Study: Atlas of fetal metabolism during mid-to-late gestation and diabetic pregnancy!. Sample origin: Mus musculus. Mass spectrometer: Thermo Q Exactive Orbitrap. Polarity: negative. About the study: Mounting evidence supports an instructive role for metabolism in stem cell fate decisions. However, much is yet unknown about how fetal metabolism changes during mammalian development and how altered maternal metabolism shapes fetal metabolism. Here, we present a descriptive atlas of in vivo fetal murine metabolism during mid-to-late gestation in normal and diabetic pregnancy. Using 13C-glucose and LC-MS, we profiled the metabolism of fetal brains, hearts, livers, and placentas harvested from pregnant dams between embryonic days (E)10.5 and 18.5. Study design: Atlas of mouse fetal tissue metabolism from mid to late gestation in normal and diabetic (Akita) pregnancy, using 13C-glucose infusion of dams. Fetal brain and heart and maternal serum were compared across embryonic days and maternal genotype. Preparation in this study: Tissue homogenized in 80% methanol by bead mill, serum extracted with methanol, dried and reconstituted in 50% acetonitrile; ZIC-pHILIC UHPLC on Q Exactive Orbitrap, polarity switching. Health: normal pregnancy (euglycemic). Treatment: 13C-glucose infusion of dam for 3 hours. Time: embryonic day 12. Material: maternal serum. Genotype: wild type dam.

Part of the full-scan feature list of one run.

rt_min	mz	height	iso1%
7.68	275.0221	5.6e5	-
7.73	188.0549	9.4e5	20
7.78	509.0910	1.6e6	32
7.78	545.1020	1.1e6	-
7.83	163.9537	1.2e6	10
7.83	462.0657	5.6e5	-
7.88	659.0648	1.5e7	22
7.88	721.0652	1.1e7	27
7.88	494.0467	7.2e6	36
7.88	328.9637	2.1e6	-
7.88	329.0492	2.1e6	-
7.88	163.9877	1.8e6	11
7.88	329.0125	1.6e6	-
7.88	989.1014	1.3e6	32
7.88	659.5663	1.3e6	14
7.88	164.0041	9.7e5	-
7.88	329.0551	7.8e5	-
7.88	351.0104	6.9e5	-
7.88	824.0833	6.9e5	56
7.88	329.1018	6.6e5	-
7.88	164.0355	5.8e5	-
7.88	80.1197	5.0e5	-
7.88	169.9749	5.0e5	-
7.93	329.0288	3.0e8	10
7.93	164.0098	1.8e8	11
7.93	333.0215	6.1e6	12
7.93	166.0063	3.7e6	10
7.93	404.0604	2.3e6	14
7.93	651.0762	2.0e6	55
7.93	290.9502	1.6e6	11
7.93	165.0079	1.3e6	12
7.93	164.5086	1.1e6	-
7.93	145.0363	9.5e5	-
7.93	82.2574	7.4e5	-
7.93	973.1235	7.2e5	56
7.93	329.5310	6.4e5	-
7.93	621.1181	6.3e5	30
7.93	337.0182	5.8e5	-
7.93	663.0576	5.0e5	-
7.93	816.0944	4.9e5	65
7.98	643.0874	1.1e7	37
7.98	486.0580	4.1e6	52
7.98	291.0273	2.0e6	8
7.98	291.0992	1.8e6	12
7.98	291.0954	1.5e6	-
7.98	291.2156	1.3e6	12
7.98	163.9856	1.2e6	17
7.98	705.0877	1.1e6	33
7.98	643.5885	6.8e5	37
7.98	104.0336	5.9e5	-
7.98	291.1425	5.7e5	-
7.98	291.0157	5.5e5	-
8.03	291.0821	2.8e8	11
8.03	313.0515	1.3e8	20
8.03	156.0212	4.9e7	16
8.03	74.0231	1.3e7	2
8.03	157.0199	6.3e6	9
8.03	497.0420	3.0e6	12
8.03	478.0691	1.6e6	44
8.03	496.0418	1.4e6	-
8.03	495.0394	1.4e6	-
8.03	146.0441	1.0e6	19
8.03	248.0173	1.0e6	-
8.03	479.0694	7.3e5	46
8.03	72.7705	6.6e5	-
8.03	328.8669	6.5e5	-
8.03	247.5169	4.9e5	-
8.08	627.1098	4.6e6	48
8.08	291.0333	1.1e6	-
8.08	291.0239	1.1e6	15
8.08	290.9463	1.0e6	16
8.08	313.1116	9.5e5	21
8.08	312.9949	5.1e5	-
8.14	174.0392	3.8e6	8
8.14	174.0868	2.3e6	20
8.14	131.0809	7.5e5	-
8.19	343.9932	8.6e6	11
8.19	341.9976	5.3e5	-
8.24	315.0401	1.4e7	10
8.24	159.0282	1.1e6	6
8.29	352.9953	4.5e6	10
8.29	356.9908	1.6e6	11
8.29	175.9932	1.1e6	-
8.29	176.9917	5.6e5	16
8.34	351.9957	1.2e6	-
8.34	224.0220	8.9e5	6
8.34	193.0338	5.4e5	19
8.39	171.0048	2.0e6	4
8.39	229.0105	5.9e5	-
8.44	347.9991	3.5e6	-
8.44	233.0766	1.5e6	8
8.44	215.0659	7.5e5	9
8.44	173.4952	7.3e5	37
8.50	191.0182	7.2e6	10
8.50	209.0289	3.1e6	8
8.50	347.0014	3.1e6	-
8.50	426.0203	1.5e6	11
8.50	401.0553	1.1e6	20
8.50	348.9960	1.0e6	11
8.50	419.0660	8.5e5	20
